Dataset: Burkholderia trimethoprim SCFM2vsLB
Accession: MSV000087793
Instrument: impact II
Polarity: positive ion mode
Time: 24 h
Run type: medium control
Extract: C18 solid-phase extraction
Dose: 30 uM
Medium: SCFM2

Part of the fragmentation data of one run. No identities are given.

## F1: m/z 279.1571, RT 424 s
{279.1570, 100}, {84.0802, 4}

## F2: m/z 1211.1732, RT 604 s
{261.1594, 15}, {227.1750, 100}, {199.1799, 89}, {86.0965, 81}

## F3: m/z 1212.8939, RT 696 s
{1212.8934, 100}, {1209.3994, 16}

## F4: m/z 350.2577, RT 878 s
{350.2574, 100}, {313.2056, 37}, {295.1942, 59}, {223.0488, 14}, {131.0016, 79}, {112.0282, 28}, {95.0857, 10}, {71.0856, 6}

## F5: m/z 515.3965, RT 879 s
{515.3960, 42}, {387.2424, 21}, {350.2585, 100}, {313.2068, 19}, {295.1943, 22}, {240.1488, 6}, {231.1437, 49}, {223.0495, 31}, {131.0019, 16}, {112.0282, 34}, {85.1016, 7}, {71.0854, 5}

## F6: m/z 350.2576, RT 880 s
{350.2572, 100}, {313.2052, 43}, {295.1945, 62}, {131.0017, 97}, {112.0280, 39}, {85.1009, 9}

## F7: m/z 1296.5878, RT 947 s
{1296.5858, 48}, {1294.0927, 5}, {1293.0825, 7}, {977.9341, 14}, {975.4586, 3}, {660.2903, 36}, {659.2867, 100}, {637.3062, 6}

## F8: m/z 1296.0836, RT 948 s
{1293.6051, 5}, {977.9380, 17}, {660.2902, 35}, {659.2863, 100}, {637.3046, 6}

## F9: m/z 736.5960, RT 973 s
{557.4420, 14}, {381.2971, 100}, {378.2891, 31}, {245.1583, 4}

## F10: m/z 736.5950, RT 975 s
{557.4420, 13}, {382.3009, 18}, {381.2973, 100}, {378.2892, 35}, {245.1591, 3}

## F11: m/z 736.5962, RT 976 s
{557.4420, 15}, {381.2978, 100}, {378.2896, 34}, {245.1590, 4}

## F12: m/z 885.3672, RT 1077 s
{885.3679, 58}, {807.3224, 4}, {767.2910, 6}, {689.2433, 8}, {649.2126, 6}, {455.1042, 5}, {377.0558, 8}, {119.0859, 100}, {91.0546, 17}
